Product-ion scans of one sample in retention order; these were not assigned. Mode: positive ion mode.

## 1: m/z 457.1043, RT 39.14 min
(234.8996 89);
(235.9636 10);
(237.0237 4);
(278.8565 4);
(383.9530 100);
(384.9918 8);
(436.9555 5);
(438.0866 6);
(439.1033 12);
(454.9134 36)

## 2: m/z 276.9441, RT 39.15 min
(199.0061 7);
(217.0295 100);
(259.0874 11)

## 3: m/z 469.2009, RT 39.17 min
(249.0232 33);
(251.0594 4);
(338.1997 7);
(383.9972 100);
(385.1195 22);
(422.0268 5);
(432.9076 6);
(449.8786 5);
(451.0657 17);
(467.3645 7)

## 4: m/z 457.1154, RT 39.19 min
(234.8922 61);
(235.9357 8);
(237.0145 3);
(279.0205 3);
(383.9976 100);
(385.0939 9);
(436.9230 5);
(438.0470 4);
(439.0827 8);
(454.9903 28)

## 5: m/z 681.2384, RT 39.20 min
(355.6798 2);
(546.7541 8);
(547.6135 3);
(608.9498 5);
(650.9368 4);
(663.1216 100);
(664.1601 49);
(665.1465 4);
(672.6429 35);
(673.3104 27)

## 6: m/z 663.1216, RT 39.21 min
(551.0756 17);
(552.2079 4);
(607.1151 100);
(608.2446 32);
(645.1061 1)

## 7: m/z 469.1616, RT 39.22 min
(248.9703 35);
(249.9816 4);
(338.2264 9);
(383.9667 100);
(385.0848 18);
(433.8163 4);
(449.0109 8);
(450.4940 9);
(451.0956 14);
(466.9956 5)

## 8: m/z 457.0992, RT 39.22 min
(234.9772 66);
(236.0298 7);
(236.9643 3);
(278.9335 3);
(384.0276 100);
(385.0094 7);
(437.0095 7);
(437.9368 3);
(438.9020 6);
(454.9819 30)

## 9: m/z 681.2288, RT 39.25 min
(251.7431 3);
(377.8240 3);
(546.5688 7);
(547.3423 3);
(608.9506 4);
(663.1170 100);
(664.1043 41);
(665.2020 5);
(672.5880 32);
(673.4168 21)

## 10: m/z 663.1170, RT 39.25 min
(551.0698 21);
(552.1965 5);
(607.0826 100);
(608.1270 40)

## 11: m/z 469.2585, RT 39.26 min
(249.0259 54);
(283.1838 6);
(338.2157 9);
(384.0563 100);
(385.0421 17);
(414.9677 7);
(433.0034 7);
(450.2054 6);
(450.9743 20);
(467.0679 6)

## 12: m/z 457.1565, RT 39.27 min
(234.9492 64);
(235.9936 10);
(237.0512 5);
(278.8965 4);
(384.0472 100);
(385.1106 8);
(436.9475 5);
(438.8643 6);
(439.8880 4);
(454.9295 29)

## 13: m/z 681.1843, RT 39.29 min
(385.1832 2);
(546.6447 5);
(547.3585 4);
(608.8534 4);
(650.7601 2);
(663.1815 100);
(664.1324 42);
(665.1306 4);
(672.7208 26);
(673.3545 17)

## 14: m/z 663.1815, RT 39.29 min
(551.1249 18);
(552.2119 6);
(607.1439 100);
(608.1138 39)

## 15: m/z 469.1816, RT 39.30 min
(248.8957 59);
(249.9720 7);
(250.9803 5);
(338.2548 8);
(384.0295 100);
(385.0597 21);
(448.9386 6);
(450.9965 28);
(452.0445 7);
(467.0453 7)

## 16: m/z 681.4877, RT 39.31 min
(546.6155 5);
(547.2931 4);
(608.9780 5);
(628.8171 2);
(650.8431 2);
(663.1598 100);
(664.1345 42);
(665.1112 7);
(672.6594 23);
(673.3143 22)

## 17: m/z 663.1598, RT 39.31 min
(551.0234 18);
(552.1953 6);
(607.0909 100);
(608.1563 38)

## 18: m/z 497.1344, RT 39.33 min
(234.9129 93);
(235.9510 10);
(276.9799 100);
(278.0133 14);
(321.0787 9);
(384.1640 11);
(436.9866 12);
(477.9529 7);
(479.0209 22);
(495.0244 8)

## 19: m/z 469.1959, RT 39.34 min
(248.9889 66);
(338.2152 7);
(384.0216 100);
(385.1333 17);
(421.9680 7);
(448.9449 7);
(449.9828 7);
(451.0199 23);
(452.0351 7);
(467.0658 7)

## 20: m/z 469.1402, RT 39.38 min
(248.9429 38);
(338.1093 8);
(384.0482 100);
(385.1245 15);
(421.9151 7);
(449.0648 9);
(449.8841 7);
(450.9866 37);
(451.9651 11);
(467.1493 8)

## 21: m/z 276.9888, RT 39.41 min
(192.9029 3);
(198.9969 14);
(214.9325 12);
(217.0312 100);
(218.0529 2);
(258.9898 16);
(261.1168 5)

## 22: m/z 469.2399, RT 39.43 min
(248.9604 41);
(338.1880 11);
(383.9412 100);
(385.0959 21);
(422.0797 11);
(432.9476 10);
(448.9731 16);
(451.0169 39);
(452.1025 13);
(467.0333 11)

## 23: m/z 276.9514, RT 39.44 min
(199.0510 13);
(217.0031 100);
(218.9804 2);
(259.0708 16)

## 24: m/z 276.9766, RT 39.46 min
(155.1089 6);
(198.9544 5);
(216.9358 100);
(221.1181 2);
(230.8714 3);
(258.0728 2);
(259.0318 20)

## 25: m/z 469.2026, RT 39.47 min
(248.9678 31);
(338.1768 7);
(384.0390 100);
(385.1291 17);
(422.2512 9);
(448.9531 8);
(450.2241 11);
(451.0594 30);
(452.0198 6);
(466.9736 8)

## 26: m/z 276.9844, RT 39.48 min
(199.0505 15);
(216.9885 100);
(231.0281 2);
(256.9751 3);
(258.9569 11);
(260.1696 3)

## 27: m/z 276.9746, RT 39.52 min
(198.9987 21);
(217.1019 100);
(234.9654 3);
(259.2941 8)

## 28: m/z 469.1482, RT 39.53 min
(249.0191 38);
(338.1532 10);
(384.0136 100);
(385.1126 21);
(422.0461 8);
(448.9820 17);
(451.0351 42);
(452.0030 11);
(453.0693 8);
(466.9833 9)

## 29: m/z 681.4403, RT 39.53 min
(221.0297 1);
(546.5271 4);
(547.1940 2);
(608.8613 6);
(628.8376 2);
(663.1119 100);
(664.1136 50);
(665.1728 7);
(672.6771 19);
(673.3480 13)

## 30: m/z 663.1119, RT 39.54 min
(551.1223 18);
(552.2022 5);
(607.0280 100);
(608.1719 39)

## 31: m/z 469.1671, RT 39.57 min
(248.9557 38);
(338.2111 8);
(384.0063 100);
(384.9756 15);
(422.0764 10);
(449.0052 8);
(450.2597 13);
(451.0520 25);
(452.0775 11);
(467.0959 10)

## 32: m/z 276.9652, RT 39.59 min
(198.8720 16);
(217.0116 100);
(232.0783 3);
(259.0729 10);
(274.8492 3)

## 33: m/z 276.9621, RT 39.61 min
(198.8594 4);
(216.9767 100);
(259.0880 10)

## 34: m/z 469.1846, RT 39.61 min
(249.0435 40);
(383.9531 100);
(385.1717 21);
(430.8615 9);
(433.0341 8);
(448.9143 10);
(450.1416 13);
(451.0370 36);
(451.9820 9);
(466.9414 11)

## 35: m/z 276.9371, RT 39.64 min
(95.0477 5);
(149.0417 2);
(199.1246 16);
(217.0599 100);
(231.0390 3);
(235.0351 11);
(240.8397 2);
(259.1187 19)

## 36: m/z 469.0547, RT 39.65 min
(249.0181 39);
(383.9956 100);
(385.0907 16);
(421.9696 9);
(432.8620 9);
(448.9765 12);
(449.9925 9);
(450.9716 33);
(452.0764 15);
(467.1352 8)

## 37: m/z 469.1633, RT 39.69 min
(249.0290 39);
(384.0524 100);
(385.0904 12);
(430.9370 9);
(449.0323 10);
(449.9480 8);
(450.9775 37);
(452.0287 8);
(452.9018 8);
(467.0295 10)

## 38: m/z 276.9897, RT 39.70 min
(198.9125 12);
(216.9976 100);
(222.8560 2);
(231.0499 2);
(257.9711 5);
(258.9472 17)

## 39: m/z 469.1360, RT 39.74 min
(248.9500 53);
(384.0520 100);
(385.0376 22);
(422.0343 9);
(432.8953 8);
(448.9396 13);
(450.3755 17);
(451.0692 35);
(452.0062 13);
(467.0748 12)

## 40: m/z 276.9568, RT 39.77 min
(199.0400 10);
(217.0413 100);
(259.0686 10)

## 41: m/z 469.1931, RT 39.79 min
(248.9344 44);
(383.9607 100);
(385.0633 21);
(421.6897 11);
(430.9079 10);
(450.0933 10);
(451.0369 34);
(452.0262 12);
(453.0127 9);
(466.9792 12)

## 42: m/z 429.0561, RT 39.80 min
(235.0757 48);
(336.1451 15);
(338.2226 15);
(366.0765 11);
(381.9463 29);
(383.2650 17);
(384.0182 100);
(384.9961 21);
(411.0243 17);
(411.8810 39)

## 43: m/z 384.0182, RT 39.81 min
(336.0779 15);
(337.2503 6);
(338.2396 100);
(339.2104 13)

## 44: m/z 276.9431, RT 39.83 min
(125.1483 2);
(199.0069 12);
(216.9868 100);
(258.9980 20)

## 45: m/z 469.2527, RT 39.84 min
(248.9480 42);
(384.0232 100);
(385.0866 18);
(433.0009 9);
(448.8976 11);
(450.0246 13);
(451.0699 31);
(452.0310 7);
(453.0618 8);
(467.0480 11)

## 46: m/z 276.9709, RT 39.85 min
(199.0623 7);
(203.1800 2);
(216.9800 100);
(221.0138 2);
(235.1684 4);
(259.0106 12)

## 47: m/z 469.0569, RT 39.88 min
(248.9406 43);
(383.9718 100);
(385.0747 15);
(430.9549 10);
(432.9200 7);
(449.0126 14);
(449.9431 7);
(450.9812 37);
(452.0464 12);
(467.0498 12)

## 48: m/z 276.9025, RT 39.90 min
(198.9945 3);
(217.0426 100);
(231.0755 2);
(258.9561 14)

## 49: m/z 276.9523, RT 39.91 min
(199.0828 4);
(216.9985 100);
(249.1610 7);
(259.0089 11)

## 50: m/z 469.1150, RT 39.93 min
(249.0672 46);
(338.2366 9);
(384.1088 100);
(385.0744 12);
(430.7789 8);
(448.9247 13);
(449.9800 10);
(450.9368 45);
(452.0003 15);
(467.1516 12)

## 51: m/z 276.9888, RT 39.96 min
(198.9456 11);
(216.9985 100);
(240.9628 3);
(256.8770 1);
(258.8874 12);
(275.1439 2);
(276.9910 14)

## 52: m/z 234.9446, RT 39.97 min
(137.1205 15);
(188.7816 3);
(199.2781 17);
(216.9914 100)

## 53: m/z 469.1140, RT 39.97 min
(248.9368 59);
(249.9945 8);
(383.9590 100);
(385.1441 16);
(421.8757 9);
(430.8974 9);
(449.0966 15);
(450.2730 11);
(450.9616 41);
(467.0258 10)

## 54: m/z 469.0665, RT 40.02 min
(248.9879 53);
(384.0693 100);
(385.0664 17);
(421.9861 8);
(430.8640 11);
(448.9564 18);
(449.9190 10);
(451.0558 45);
(452.0556 11);
(467.0074 12)

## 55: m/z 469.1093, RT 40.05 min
(249.0688 54);
(384.0141 100);
(385.1028 17);
(430.9159 11);
(448.9183 13);
(449.9347 11);
(450.9463 49);
(452.0013 12);
(453.0490 9);
(467.0842 12)

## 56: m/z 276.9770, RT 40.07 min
(95.2580 3);
(216.9236 100);
(258.9763 12)

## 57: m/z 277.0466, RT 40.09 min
(199.0580 7);
(217.0361 100);
(228.8335 2);
(231.1503 3);
(232.8745 2);
(258.9774 22);
(260.2309 3)

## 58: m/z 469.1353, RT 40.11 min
(248.9699 59);
(384.0185 100);
(385.0822 23);
(430.9136 11);
(448.9681 13);
(450.1313 14);
(451.0012 42);
(452.0398 14);
(452.9837 12);
(467.0991 14)

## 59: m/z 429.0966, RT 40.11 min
(234.9045 54);
(336.1748 13);
(338.2258 16);
(366.0672 11);
(381.9093 30);
(384.1524 100);
(385.0528 18);
(408.9298 8);
(410.9783 16);
(411.8254 42)

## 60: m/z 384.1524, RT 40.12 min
(336.1233 16);
(337.1955 5);
(338.1964 100);
(339.2341 20)

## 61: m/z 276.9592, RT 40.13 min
(199.0226 13);
(217.0158 100);
(231.1560 2);
(259.0660 7)

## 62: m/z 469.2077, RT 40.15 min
(248.9524 52);
(384.0455 100);
(385.0067 22);
(421.9858 8);
(449.0546 13);
(450.1497 11);
(451.0451 38);
(452.0100 9);
(452.8641 10);
(466.9595 11)

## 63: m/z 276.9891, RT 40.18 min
(198.8161 14);
(215.7848 2);
(216.9950 100);
(230.9412 3);
(258.9704 12)

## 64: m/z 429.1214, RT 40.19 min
(234.9908 52);
(336.1858 13);
(338.1769 13);
(366.1225 10);
(382.0912 25);
(383.2512 13);
(383.9995 100);
(385.0851 19);
(410.9565 12);
(411.7314 42)

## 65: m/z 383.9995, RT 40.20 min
(336.1762 13);
(338.1374 100);
(339.2184 15)

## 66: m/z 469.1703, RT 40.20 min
(248.9444 52);
(338.2748 8);
(384.0021 100);
(385.1074 15);
(421.9958 8);
(448.9236 14);
(451.0808 37);
(452.0202 13);
(453.0202 9);
(466.9936 10)

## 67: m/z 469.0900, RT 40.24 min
(248.9783 66);
(383.9854 100);
(385.1161 24);
(421.8997 10);
(432.9546 14);
(449.0019 15);
(450.1372 18);
(450.9607 45);
(452.0070 15);
(467.1002 11)

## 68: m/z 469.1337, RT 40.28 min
(248.9635 52);
(249.9986 9);
(383.9431 100);
(384.9921 23);
(430.9867 14);
(449.0003 17);
(450.2556 11);
(450.9510 38);
(452.0560 13);
(467.1409 16)

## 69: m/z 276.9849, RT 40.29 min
(199.0093 15);
(217.0070 100);
(231.0809 4);
(247.1644 3);
(259.1231 9)

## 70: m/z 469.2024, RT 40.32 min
(249.0261 67);
(383.9330 100);
(385.0646 21);
(430.8837 11);
(432.8684 11);
(449.0069 15);
(449.9933 11);
(450.9988 40);
(452.1351 13);
(466.9883 13)

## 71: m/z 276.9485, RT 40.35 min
(191.9440 2);
(199.0974 11);
(216.9961 100);
(256.8638 1);
(259.1194 20)

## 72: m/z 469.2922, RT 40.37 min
(249.0054 62);
(249.9942 11);
(338.2236 12);
(383.4699 15);
(384.0736 100);
(384.9578 20);
(449.1575 14);
(451.0177 53);
(452.0370 13);
(467.0810 18)

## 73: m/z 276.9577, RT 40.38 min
(148.9784 13);
(198.9365 8);
(217.0273 100);
(230.9806 7);
(259.0887 15)

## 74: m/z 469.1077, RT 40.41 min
(249.0684 55);
(250.0392 8);
(384.0324 100);
(385.0966 23);
(430.9327 10);
(449.0221 10);
(450.1180 14);
(451.0816 34);
(451.9933 8);
(467.0767 9)

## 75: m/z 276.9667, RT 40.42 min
(199.2135 5);
(217.0217 100);
(230.8232 6);
(241.9772 1);
(259.0667 12)

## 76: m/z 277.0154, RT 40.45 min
(216.9305 100);
(230.8795 4);
(259.0869 22)

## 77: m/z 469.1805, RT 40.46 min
(249.0215 60);
(383.9832 100);
(385.0686 19);
(411.0703 10);
(432.8666 9);
(449.0608 13);
(450.9628 34);
(452.0640 17);
(453.0471 11);
(467.0860 11)

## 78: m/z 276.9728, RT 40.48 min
(199.0607 8);
(215.1073 1);
(216.9140 100);
(240.9301 1);
(259.0981 16);
(274.6995 2)

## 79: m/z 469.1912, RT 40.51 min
(248.8603 69);
(283.1933 9);
(383.9889 100);
(385.1354 25);
(448.9734 17);
(449.9855 15);
(451.0486 53);
(452.0049 17);
(452.9460 10);
(467.0660 13)

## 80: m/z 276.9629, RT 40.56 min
(198.8795 17);
(217.0570 100);
(221.0071 5);
(231.0533 3);
(258.8204 2);
(275.0591 2)

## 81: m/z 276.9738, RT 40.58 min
(199.0538 18);
(216.9974 100);
(259.0887 13)

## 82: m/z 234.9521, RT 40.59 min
(132.7998 5);
(199.1291 23);
(216.9362 100)

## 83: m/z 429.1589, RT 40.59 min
(234.9207 50);
(336.2110 12);
(338.1668 14);
(366.0745 10);
(381.9574 21);
(383.9986 100);
(385.0931 18);
(408.9166 7);
(411.1169 20);
(411.9465 24)

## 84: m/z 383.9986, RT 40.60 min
(336.2206 16);
(337.1581 4);
(338.1881 100);
(339.2230 14)

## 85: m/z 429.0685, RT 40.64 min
(234.9315 52);
(336.1867 12);
(338.1460 12);
(366.0812 10);
(382.0420 17);
(383.9633 100);
(385.0414 16);
(408.9700 6);
(411.0926 17);
(411.9232 25)

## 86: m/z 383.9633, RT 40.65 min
(336.2123 15);
(338.1114 100);
(339.2285 14)

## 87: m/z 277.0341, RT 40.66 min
(198.9349 9);
(217.0447 100);
(218.0058 3);
(231.0870 6);
(234.7983 5);
(258.9573 16)

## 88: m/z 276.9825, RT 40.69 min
(199.0712 14);
(216.9660 100);
(258.9123 14)

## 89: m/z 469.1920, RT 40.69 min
(248.9549 54);
(384.0029 100);
(385.2067 22);
(433.0319 13);
(448.9531 19);
(450.1964 12);
(451.0642 41);
(452.0862 13);
(452.8968 15);
(467.0020 14)

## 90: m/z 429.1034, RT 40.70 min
(234.9921 60);
(336.1962 14);
(338.1933 15);
(366.1002 11);
(382.1237 27);
(383.3854 23);
(383.9932 100);
(385.0228 25);
(410.9312 11);
(411.7672 37)

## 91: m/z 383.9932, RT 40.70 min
(336.1477 14);
(338.1515 100);
(339.1181 14)

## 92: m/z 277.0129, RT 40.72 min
(199.0811 4);
(217.0135 100);
(231.2336 2);
(258.8684 13)

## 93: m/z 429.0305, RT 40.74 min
(234.9407 56);
(336.2509 11);
(338.2080 13);
(366.1004 9);
(381.9691 20);
(384.0700 100);
(385.0885 18);
(408.9681 9);
(411.1139 19);
(411.9419 29)

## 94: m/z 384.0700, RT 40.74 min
(336.1736 13);
(338.1679 100);
(339.2683 14)

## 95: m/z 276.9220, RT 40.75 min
(216.9684 100);
(218.1862 8);
(257.0482 4);
(259.1354 17)

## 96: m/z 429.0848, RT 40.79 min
(235.0306 57);
(336.1684 11);
(338.2515 12);
(366.0121 9);
(382.0841 18);
(383.2951 11);
(384.0769 100);
(385.1369 20);
(411.1173 21);
(411.9024 29)

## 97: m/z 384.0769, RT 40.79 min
(336.1092 15);
(337.3279 7);
(338.2363 100);
(339.1529 14)

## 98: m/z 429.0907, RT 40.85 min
(234.9497 60);
(336.2475 12);
(338.1698 14);
(366.0523 10);
(381.9793 23);
(383.2303 13);
(384.0012 100);
(385.0207 19);
(411.0557 21);
(411.8545 28)

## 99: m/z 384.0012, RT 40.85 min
(336.1557 16);
(338.1372 100);
(339.1943 14)

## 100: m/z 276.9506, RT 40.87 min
(132.9508 4);
(199.0678 1);
(217.0059 100);
(231.1444 3);
(258.9513 10);
(275.0282 1)

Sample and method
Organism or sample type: Natranaeroarchaeum aerophilus
MS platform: LTQ XL
Setting: hypersaline lake isolate
Material: archaeal biomass lipid extract
Dataset: Lipidome of archaea From Hypersaline Lakes2
